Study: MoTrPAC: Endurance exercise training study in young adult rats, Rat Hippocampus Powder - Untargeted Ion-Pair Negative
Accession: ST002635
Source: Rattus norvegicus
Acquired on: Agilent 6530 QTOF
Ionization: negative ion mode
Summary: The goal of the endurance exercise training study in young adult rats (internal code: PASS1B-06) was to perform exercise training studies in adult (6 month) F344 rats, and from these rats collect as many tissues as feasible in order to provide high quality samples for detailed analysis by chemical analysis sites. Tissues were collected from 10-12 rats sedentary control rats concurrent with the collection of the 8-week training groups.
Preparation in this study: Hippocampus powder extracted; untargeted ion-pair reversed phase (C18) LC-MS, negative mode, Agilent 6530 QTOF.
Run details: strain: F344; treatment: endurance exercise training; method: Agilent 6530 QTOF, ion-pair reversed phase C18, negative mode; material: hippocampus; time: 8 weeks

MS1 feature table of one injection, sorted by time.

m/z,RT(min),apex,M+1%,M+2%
869.125,10.71,1.9e3,54,37
1057.154,10.71,1.9e3,-,-
976.085,10.71,1.4e3,37,-
1035.174,10.72,2.7e3,32,20
771.071,10.72,1.7e3,-,-
910.115,10.72,1.2e3,-,-
543.965,10.72,9.7e2,-,-
891.107,10.74,2.8e3,34,-
463.113,10.74,1.1e3,-,-
612.950,10.76,1.2e3,-,-
621.038,10.77,3.5e3,23,-
482.961,10.77,1.4e3,-,-
1096.580,10.77,1.2e3,80,-
1127.202,10.79,1.1e3,-,-
707.078,10.81,4.5e3,28,-
1006.166,10.81,3.4e3,45,-
638.030,10.81,2.7e3,-,-
342.044,10.81,2.3e3,-,-
1072.111,10.81,1.4e3,-,-
1028.148,10.82,3.8e3,46,23
302.052,10.82,3.3e3,-,-
729.060,10.82,2.2e3,-,-
1050.128,10.82,2.1e3,46,-
826.015,10.82,1.6e3,-,-
240.051,10.82,1.2e3,-,-
641.131,10.82,9.3e2,-,-
1192.090,10.84,4.4e3,-,-
893.004,10.84,3.5e3,31,13
755.074,10.84,2.6e3,28,-
419.988,10.84,1.6e3,-,-
827.054,10.84,1.4e3,-,-
1170.105,10.84,1.4e3,-,-
432.127,10.84,1.3e3,-,-
865.027,10.84,1.1e3,-,-
364.026,10.84,1.0e3,-,-
1087.135,10.86,1.9e3,42,-
914.985,10.86,1.3e3,41,-
1028.977,10.86,9.4e2,-,-
1065.895,10.87,1.2e3,-,-
561.908,10.87,1.2e3,-,-
728.152,10.89,2.8e3,42,-
776.111,10.89,1.9e3,37,-
1050.947,10.89,1.3e3,-,-
739.203,10.89,1.3e3,51,-
1100.911,10.89,1.2e3,-,-
788.045,10.89,1.2e3,-,-
1068.905,10.89,1.0e3,-,-
558.900,10.89,1.0e3,-,-
955.980,10.89,9.8e2,-,-
766.066,10.90,4.3e3,36,-
1078.930,10.90,3.0e3,24,-
549.953,10.90,2.3e3,-,-
634.929,10.90,1.9e3,-,-
1122.896,10.90,1.5e3,-,-
603.956,10.90,1.3e3,-,-
612.948,10.92,3.0e3,18,-
587.978,10.92,1.2e3,-,-
621.927,10.92,1.1e3,-,-
1122.888,10.92,1.0e3,-,-
768.182,10.94,1.4e3,61,38
804.885,10.94,1.2e3,-,-
719.907,10.95,1.6e3,-,-
652.047,10.97,4.1e3,26,-
674.027,10.97,1.2e3,-,-
662.216,11.05,1.1e3,-,-
352.245,11.05,9.4e2,-,-
663.049,11.07,1.2e3,-,-
462.191,11.07,9.6e2,-,-
449.104,11.10,9.9e2,-,-
911.765,11.15,9.3e2,-,-
132.924,11.19,3.0e3,-,-
84.991,11.20,2.4e3,-,-
443.183,11.20,2.0e3,-,-
115.921,11.20,1.6e3,-,-
130.993,11.20,1.4e3,-,-
178.978,11.22,3.5e3,-,-
194.990,11.22,1.9e3,-,-
1168.050,11.22,9.9e2,-,-
945.130,11.22,9.5e2,-,-
1146.069,11.24,3.5e3,38,-
327.197,11.24,3.3e3,23,-
194.988,11.24,2.3e3,-,-
241.011,11.24,1.7e3,-,-
395.148,11.25,1.2e3,-,-
1127.096,11.27,2.2e3,32,42
1109.122,11.27,1.4e3,45,-
838.128,11.29,3.5e3,33,-
112.986,11.29,2.7e3,-,-
226.994,11.29,2.5e3,-,-
1082.166,11.29,1.8e3,98,-
377.190,11.29,1.6e3,29,-
259.001,11.29,1.2e3,-,-
1104.149,11.29,1.1e3,67,-
1131.101,11.29,1.1e3,41,-
1093.661,11.29,1.0e3,-,-
209.004,11.34,1.3e3,-,-
940.619,11.34,9.6e2,83,-
999.319,11.35,1.9e3,50,-
100.934,11.35,1.6e3,-,-
1106.277,11.35,1.4e3,40,-
908.043,11.35,1.3e3,37,-
982.021,11.37,2.5e3,-,-
892.070,11.37,1.7e3,36,-
1084.295,11.37,1.4e3,31,-
1182.634,11.37,1.4e3,-,-
1015.002,11.37,1.2e3,-,-
886.058,11.37,1.2e3,-,-
1193.621,11.37,1.2e3,-,-
974.005,11.37,1.0e3,-,-
1195.116,11.37,9.5e2,-,-
1191.246,11.37,9.4e2,65,-
889.027,11.39,1.6e3,-,-
930.029,11.39,1.0e3,-,-
1099.978,11.40,1.1e3,-,-
917.031,11.40,9.6e2,-,-
161.914,11.42,1.2e3,-,-
937.058,11.47,1.7e3,35,-
1022.037,11.47,1.5e3,43,-
852.085,11.49,2.4e3,-,-
915.077,11.49,1.8e3,36,-
1107.014,11.49,1.1e3,-,-
913.915,11.50,1.3e3,96,-
259.000,11.50,1.3e3,-,-
339.302,11.52,1.9e3,-,-
372.214,11.54,3.5e3,27,-
402.299,11.54,2.3e3,-,-
366.265,11.55,3.9e3,35,-
399.323,11.55,2.5e3,32,-
910.150,11.55,1.5e3,52,40
231.944,11.55,1.4e3,-,-
612.250,11.57,3.0e3,38,-
675.244,11.57,9.8e2,-,-
477.184,11.65,3.3e3,15,-
116.928,11.65,1.3e3,-,-
168.989,11.69,2.7e3,-,-
951.514,11.70,9.8e2,-,-
825.298,11.74,1.3e3,40,-
808.597,11.79,1.1e3,-,-
357.312,11.80,1.5e3,-,-
259.001,11.80,1.3e3,-,-
387.026,11.82,1.1e3,-,-
485.334,11.85,1.1e3,48,-
339.302,11.89,4.2e3,27,-
486.877,11.90,1.6e3,-,-
180.990,11.90,1.4e3,-,-
996.741,11.94,1.9e3,-,-
656.831,11.95,2.4e3,-,-
377.190,11.95,1.2e3,-,-
343.261,11.95,1.0e3,-,-
868.064,11.95,9.9e2,-,-
244.985,11.97,2.9e3,-,-
401.899,11.97,2.0e3,-,-
509.191,11.97,1.1e3,-,-
276.992,11.99,1.3e3,-,-
911.763,12.04,2.1e3,-,-
1166.695,12.04,1.4e3,-,-
116.929,12.05,1.3e3,-,-
1081.720,12.07,1.6e3,-,-
826.786,12.09,1.9e3,-,-
432.271,12.10,2.5e3,38,-
316.921,12.12,2.1e3,-,-
741.809,12.12,2.1e3,-,-
1141.344,12.14,3.4e3,58,36
858.132,12.14,1.2e3,-,-
836.149,12.15,1.7e3,53,-
1163.327,12.15,1.6e3,88,40
571.854,12.19,1.7e3,-,-
100.934,12.19,1.2e3,-,-
595.993,12.19,1.0e3,-,-
469.029,12.20,2.0e3,-,-
472.004,12.20,1.9e3,-,-
511.016,12.20,1.5e3,-,-
554.006,12.20,1.5e3,-,-
387.027,12.20,1.4e3,-,-
305.024,12.20,1.1e3,-,-
474.982,12.20,1.0e3,-,-
556.982,12.20,9.8e2,-,-
593.020,12.20,9.5e2,-,-
59.015,12.22,3.4e3,-,-
677.994,12.22,9.4e2,-,-
627.019,12.24,2.0e3,-,-
629.993,12.24,1.4e3,-,-
709.021,12.24,1.1e3,-,-
547.990,12.25,1.7e3,-,-
218.986,12.25,1.2e3,-,-
119.035,12.25,9.4e2,-,-
589.980,12.27,1.7e3,37,-
623.976,12.27,1.6e3,-,-
389.240,12.27,1.6e3,-,-
539.000,12.27,1.5e3,-,-
383.984,12.27,1.4e3,-,-
665.965,12.27,1.2e3,-,-
669.007,12.27,1.2e3,-,-
705.980,12.27,1.0e3,-,-
753.984,12.27,1.0e3,-,-
583.960,12.27,9.6e2,-,-
463.013,12.29,3.7e3,-,-
225.927,12.29,2.9e3,-,-
465.987,12.29,2.4e3,-,-
507.976,12.29,1.7e3,-,-
